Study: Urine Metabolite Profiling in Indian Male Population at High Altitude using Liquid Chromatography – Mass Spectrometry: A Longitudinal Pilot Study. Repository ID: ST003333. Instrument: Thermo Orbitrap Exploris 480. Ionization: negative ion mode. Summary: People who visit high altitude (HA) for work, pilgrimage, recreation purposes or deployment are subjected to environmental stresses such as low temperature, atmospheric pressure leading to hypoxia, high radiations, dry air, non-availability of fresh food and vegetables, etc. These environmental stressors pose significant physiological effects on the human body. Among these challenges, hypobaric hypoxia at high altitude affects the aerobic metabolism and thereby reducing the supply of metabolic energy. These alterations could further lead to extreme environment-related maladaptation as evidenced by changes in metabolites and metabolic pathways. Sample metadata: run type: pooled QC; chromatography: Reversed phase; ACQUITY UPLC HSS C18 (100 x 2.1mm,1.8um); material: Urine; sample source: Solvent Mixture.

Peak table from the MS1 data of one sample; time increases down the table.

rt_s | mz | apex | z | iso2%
107 | 431.2131 | 5.7e6 | 1 | -
107 | 383.1180 | 2.7e6 | 1 | -
107 | 426.0112 | 2.3e6 | - | -
107 | 648.1173 | 1.7e6 | 1 | -
108 | 112.9854 | 4.8e6 | - | -
108 | 173.0085 | 4.2e6 | - | -
108 | 307.9894 | 3.3e6 | - | -
108 | 267.0725 | 3.3e6 | 1 | -
108 | 169.0136 | 2.2e6 | - | -
108 | 252.0729 | 2.2e6 | - | -
108 | 155.0457 | 2.1e6 | - | -
108 | 223.0273 | 1.9e6 | - | -
108 | 331.0771 | 1.9e6 | - | -
108 | 534.0320 | 1.9e6 | - | -
108 | 313.0701 | 1.7e6 | - | -
109 | 250.0381 | 1.2e7 | 1 | 4
109 | 421.0907 | 8.2e6 | 1 | -
109 | 187.0242 | 4.6e6 | 1 | -
109 | 540.1817 | 4.4e6 | 1 | -
109 | 199.8043 | 4.1e6 | - | -
109 | 303.0282 | 3.9e6 | - | -
109 | 278.0694 | 3.7e6 | - | -
109 | 234.0069 | 2.8e6 | - | -
109 | 221.0117 | 1.9e6 | - | -
109 | 298.0686 | 1.8e6 | - | -
109 | 443.1073 | 1.8e6 | - | -
109 | 226.3903 | 1.7e6 | - | -
110 | 195.8101 | 6.1e6 | - | -
110 | 530.0591 | 5.4e6 | 1 | -
110 | 387.0238 | 5.1e6 | 1 | -
110 | 525.0537 | 4.7e6 | 1 | -
110 | 551.1282 | 2.9e6 | - | -
110 | 205.9800 | 2.3e6 | - | -
110 | 535.0378 | 2.3e6 | - | -
110 | 501.1094 | 2.3e6 | - | -
110 | 484.0571 | 2.2e6 | - | -
110 | 410.9682 | 2.1e6 | - | -
110 | 432.9500 | 1.9e6 | - | -
111 | 504.0292 | 9.6e6 | 1 | 13
111 | 197.0673 | 7.6e6 | 1 | 5
111 | 477.0800 | 4.8e6 | - | -
111 | 329.0502 | 4.4e6 | 1 | -
111 | 171.0657 | 3.1e6 | - | -
111 | 206.9961 | 2.1e6 | - | -
111 | 283.0673 | 2.0e6 | - | -
111 | 644.1447 | 1.8e6 | 1 | -
112 | 194.0485 | 9.9e6 | 1 | 5
112 | 157.0765 | 4.0e6 | 1 | -
112 | 422.0384 | 2.6e6 | 1 | -
112 | 506.1146 | 1.8e6 | - | -
112 | 480.0847 | 1.7e6 | - | -
112 | 578.0833 | 1.7e6 | 1 | -
113 | 138.0557 | 1.3e7 | 1 | -
113 | 262.0745 | 9.0e6 | 1 | 4
113 | 116.0173 | 6.1e6 | 1 | -
113 | 274.1286 | 2.3e6 | - | -
113 | 369.0595 | 1.9e6 | - | -
114 | 234.9909 | 1.4e7 | 1 | 4
114 | 119.0347 | 1.3e7 | - | -
114 | 162.0224 | 9.9e6 | - | -
114 | 396.0083 | 9.0e6 | 1 | 13
114 | 329.0866 | 5.3e6 | 1 | -
114 | 471.0657 | 1.6e6 | - | -
115 | 128.0350 | 1.0e7 | - | -
115 | 162.0225 | 9.1e6 | - | -
115 | 597.0901 | 2.9e6 | 1 | -
115 | 543.0575 | 2.5e6 | 1 | -
115 | 623.1199 | 2.1e6 | 1 | -
115 | 381.0482 | 1.9e6 | - | -
116 | 119.0349 | 1.0e7 | - | -
116 | 174.0765 | 3.9e6 | - | -
116 | 388.0329 | 3.3e6 | - | -
116 | 230.0661 | 2.0e6 | - | -
116 | 249.0065 | 1.6e6 | - | -
117 | 445.0905 | 1.2e7 | 1 | 4
117 | 373.0986 | 4.5e6 | 1 | -
117 | 173.0449 | 1.8e6 | - | -
118 | 197.8072 | 8.7e6 | - | -
118 | 252.0538 | 4.6e6 | 1 | -
118 | 289.0554 | 3.7e6 | - | -
118 | 144.0296 | 3.6e6 | - | -
118 | 215.9964 | 1.9e6 | - | -
118 | 273.1445 | 1.8e6 | 1 | -
119 | 233.0116 | 5.9e6 | 1 | -
119 | 213.1237 | 1.9e6 | - | -
119 | 116.0351 | 1.6e6 | - | -
120 | 174.0765 | 5.8e6 | 1 | -
120 | 220.0640 | 4.1e6 | 1 | -
121 | 144.0298 | 8.5e6 | 1 | -
121 | 211.0716 | 2.2e6 | 1 | -
121 | 328.0809 | 2.0e6 | - | -
122 | 344.0387 | 3.8e6 | 1 | -
122 | 213.0873 | 2.9e6 | 1 | -
122 | 293.0868 | 2.2e6 | 1 | -
122 | 297.1180 | 1.9e6 | - | -
122 | 267.1340 | 1.7e6 | 1 | -
123 | 288.1191 | 8.0e6 | - | -
123 | 179.0178 | 3.2e6 | - | -
123 | 270.1086 | 3.0e6 | - | -
123 | 265.0919 | 2.1e6 | - | -
123 | 326.0506 | 1.9e6 | - | -
123 | 238.0204 | 1.8e6 | - | -
123 | 219.9913 | 1.8e6 | - | -
123 | 287.0879 | 1.6e6 | 1 | 31
124 | 206.9961 | 4.1e6 | - | -
125 | 302.0506 | 3.1e6 | - | -
126 | 119.0347 | 1.1e7 | - | -
126 | 111.0085 | 3.6e6 | - | -
126 | 198.0481 | 3.5e6 | 1 | -
126 | 248.9701 | 3.5e6 | - | -
126 | 204.0870 | 2.5e6 | 1 | -
126 | 290.0329 | 2.0e6 | - | -
126 | 287.0697 | 1.9e6 | - | -
126 | 320.0911 | 1.7e6 | - | -
127 | 367.0439 | 8.8e6 | 1 | -
127 | 178.0536 | 8.8e6 | - | -
127 | 447.1062 | 8.6e6 | 1 | -
127 | 315.0823 | 8.5e6 | 1 | -
127 | 269.0769 | 6.4e6 | 1 | -
127 | 216.0328 | 5.5e6 | - | -
127 | 467.1290 | 5.2e6 | 1 | -
127 | 448.1378 | 2.0e6 | - | -
128 | 246.0432 | 9.5e6 | 1 | 7
128 | 425.0822 | 6.7e6 | 1 | -
128 | 188.0922 | 5.1e6 | - | -
128 | 491.0595 | 4.8e6 | - | -
128 | 180.0521 | 4.5e6 | - | -
128 | 137.0353 | 4.4e6 | 1 | -
128 | 301.0554 | 4.2e6 | 1 | -
128 | 392.1184 | 3.0e6 | 1 | -
128 | 573.1777 | 2.2e6 | 1 | -
128 | 141.0189 | 1.7e6 | - | -
129 | 111.0086 | 8.3e6 | 1 | -
129 | 154.9981 | 6.4e6 | 1 | -
129 | 488.1326 | 6.1e6 | 1 | -
129 | 214.0172 | 3.0e6 | - | -
129 | 194.9420 | 2.2e6 | - | -
130 | 202.0713 | 9.5e6 | 1 | -
130 | 307.9893 | 4.7e6 | - | -
130 | 451.1202 | 3.2e6 | - | -
130 | 224.0590 | 2.0e6 | - | -
130 | 227.9964 | 1.7e6 | - | -
131 | 316.9633 | 1.8e6 | - | -
131 | 232.9752 | 1.7e6 | - | -
132 | 203.9965 | 9.6e6 | - | -
132 | 197.8072 | 9.1e6 | - | -
132 | 219.9957 | 5.5e6 | - | -
132 | 460.9811 | 5.3e6 | - | -
132 | 290.0693 | 4.2e6 | 1 | -
132 | 438.9996 | 3.8e6 | - | -
132 | 423.0212 | 3.2e6 | - | -
132 | 400.0917 | 3.0e6 | 1 | -
132 | 621.0427 | 3.0e6 | - | -
132 | 139.0396 | 2.9e6 | - | -
132 | 182.0331 | 2.3e6 | - | -
132 | 153.0189 | 1.8e6 | - | -
132 | 177.0095 | 1.7e6 | - | -
132 | 262.0745 | 1.6e6 | - | -
133 | 363.0793 | 1.4e7 | 1 | -
133 | 144.0662 | 1.4e7 | 1 | -
133 | 195.8101 | 6.8e6 | - | -
133 | 200.0557 | 6.4e6 | 1 | -
133 | 497.1144 | 4.3e6 | - | -
133 | 199.8042 | 4.1e6 | - | -
133 | 142.0506 | 4.1e6 | - | -
133 | 279.0030 | 3.7e6 | - | -
133 | 131.0347 | 3.6e6 | - | -
133 | 222.9908 | 3.4e6 | - | -
133 | 378.8892 | 2.9e6 | - | -
133 | 380.8863 | 2.7e6 | - | -
133 | 374.0761 | 2.3e6 | - | -
133 | 250.9857 | 1.7e6 | - | -
133 | 338.9448 | 1.7e6 | - | -
133 | 156.0662 | 1.6e6 | - | -
134 | 534.1266 | 4.5e6 | - | -
134 | 226.3904 | 2.3e6 | - | -
134 | 227.0221 | 1.8e6 | - | -
134 | 211.0369 | 1.7e6 | - | -
135 | 175.0241 | 7.6e6 | - | -
135 | 568.0720 | 3.3e6 | 1 | -
135 | 567.1245 | 1.7e6 | - | -
136 | 117.0554 | 7.9e6 | - | -
136 | 542.1970 | 4.3e6 | 1 | -
136 | 527.1499 | 3.3e6 | 1 | -
136 | 127.0397 | 2.6e6 | - | -
136 | 482.0921 | 1.9e6 | - | -
137 | 642.1653 | 1.2e7 | 1 | -
137 | 128.0350 | 8.5e6 | - | -
137 | 290.0329 | 3.4e6 | 1 | -
137 | 873.1844 | 3.1e6 | - | -
137 | 357.0673 | 3.0e6 | - | -
138 | 576.1007 | 8.7e6 | 1 | -
138 | 376.0869 | 4.5e6 | - | -
138 | 416.0818 | 4.1e6 | - | -
138 | 518.0953 | 4.0e6 | 1 | -
138 | 326.0734 | 3.8e6 | - | -
138 | 326.0756 | 3.7e6 | - | -
138 | 252.0537 | 2.8e6 | - | -
138 | 342.0816 | 1.7e6 | - | -
138 | 590.1166 | 1.6e6 | - | -
